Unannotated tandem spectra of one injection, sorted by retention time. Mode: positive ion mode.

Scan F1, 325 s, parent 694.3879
100.0526 / 0.634, 129.1192 / 0.707, 251.0595 / 0.598, 279.1793 / 0.647
316.1288 / 0.561, 349.2067 / 0.634, 367.2599 / 0.549, 437.1930 / 0.744
441.2997 / 0.598, 454.1630 / 1.000, 480.3435 / 0.598, 577.3560 / 0.756
578.3263 / 0.647, 625.2696 / 0.805

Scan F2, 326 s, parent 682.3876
100.0498 / 0.481, 201.0989 / 0.434, 221.0510 / 0.481, 251.0658 / 0.419
286.1055 / 0.488, 298.2509 / 0.752, 411.2825 / 0.667, 437.1900 / 0.938
438.1942 / 0.535, 547.3166 / 0.543, 565.3206 / 1.000, 566.3303 / 0.628
679.4606 / 0.892, 680.4487 / 0.620

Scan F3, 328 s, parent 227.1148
132.0171 / 0.447, 134.9353 / 0.398, 138.9651 / 0.553, 150.0538 / 0.573
156.9737 / 0.612, 165.9672 / 0.408, 166.9531 / 0.641, 174.9806 / 0.427
179.0394 / 0.476, 179.0794 / 0.602, 184.9701 / 1.000, 194.9467 / 0.524
202.9784 / 0.447, 212.2387 / 0.427

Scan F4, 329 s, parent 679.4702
191.1113 / 0.346, 264.1216 / 0.252, 315.2003 / 0.283, 322.9631 / 0.245
324.1115 / 0.371, 437.1910 / 1.000, 437.2514 / 0.333, 453.0927 / 0.277
476.2690 / 0.245, 485.2570 / 0.321, 486.5373 / 0.377, 489.4371 / 0.289
551.3101 / 0.283, 567.1085 / 0.258

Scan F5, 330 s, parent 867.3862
285.8561 / 0.102, 410.7847 / 0.140, 437.1931 / 0.387, 438.1871 / 0.118
452.8895 / 0.108, 453.0545 / 0.132, 453.1668 / 1.000, 453.2260 / 0.148
454.1679 / 0.306, 455.1690 / 0.121, 457.1619 / 0.105, 607.8431 / 0.108
717.9183 / 0.097, 780.6512 / 0.129

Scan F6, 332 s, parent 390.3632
102.0942 / 0.107, 132.1001 / 0.186, 144.1009 / 0.067, 146.1164 / 0.120
147.1153 / 0.093, 256.2640 / 0.076, 266.2816 / 0.145, 284.2945 / 0.360
285.2962 / 0.130, 328.3199 / 1.000, 329.3241 / 0.257, 330.3295 / 0.122
332.8596 / 0.069, 350.8741 / 0.074

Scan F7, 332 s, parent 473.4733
196.0715 / 0.199, 200.1982 / 0.652, 216.9687 / 0.191, 256.2604 / 1.000
270.9233 / 0.297, 273.0423 / 0.212, 301.0986 / 0.212, 302.8890 / 0.212
313.8909 / 0.233, 364.3614 / 0.267, 387.1524 / 0.208, 410.3285 / 0.212
415.2238 / 0.199, 432.8324 / 0.280

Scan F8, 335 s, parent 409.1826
100.0756 / 0.632, 114.9213 / 0.621, 133.0632 / 0.598, 150.0413 / 0.586
182.0589 / 0.586, 296.2551 / 0.563, 302.3593 / 0.529, 314.8463 / 0.563
315.3217 / 0.609, 349.1955 / 0.678, 350.8737 / 1.000, 358.3608 / 0.586
364.3724 / 0.586, 366.8596 / 0.667

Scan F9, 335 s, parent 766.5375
104.1076 / 0.096, 119.0819 / 0.085, 136.1205 / 0.094, 168.0875 / 0.101
335.9945 / 0.076, 426.9719 / 0.118, 431.2155 / 0.089, 436.3231 / 0.098
437.1924 / 1.000, 438.1955 / 0.345, 454.6803 / 0.101, 634.6996 / 0.101
671.9861 / 0.085, 674.3702 / 0.081

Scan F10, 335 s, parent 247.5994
107.0835 / 0.349, 109.0787 / 0.197, 110.9749 / 0.228, 124.9905 / 0.190
135.0790 / 1.000, 136.9898 / 0.284, 138.0277 / 0.194, 143.0378 / 0.218
156.0430 / 0.318, 158.9978 / 0.308, 160.0453 / 0.197, 169.0493 / 0.360
172.0664 / 0.187, 209.0489 / 0.263

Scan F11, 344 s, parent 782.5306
368.3116 / 1.000, 369.3155 / 0.153, 370.3198 / 0.065, 437.1873 / 0.131

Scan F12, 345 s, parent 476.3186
104.1059 / 0.370, 146.9849 / 0.142, 184.0702 / 0.167, 199.0414 / 0.142
240.2707 / 0.126, 262.9197 / 0.121, 306.9696 / 0.130, 372.3475 / 0.214
373.3445 / 0.163, 416.3896 / 0.128, 417.2370 / 1.000, 418.2435 / 0.340
419.2722 / 0.142, 431.7774 / 0.151

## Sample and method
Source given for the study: Bryozoan and Tunicates
Instrument: maXis
Preparation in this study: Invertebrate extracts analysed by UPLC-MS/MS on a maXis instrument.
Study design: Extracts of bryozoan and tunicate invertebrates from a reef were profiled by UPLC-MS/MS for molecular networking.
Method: UPLC-MS/MS, maXis
Material: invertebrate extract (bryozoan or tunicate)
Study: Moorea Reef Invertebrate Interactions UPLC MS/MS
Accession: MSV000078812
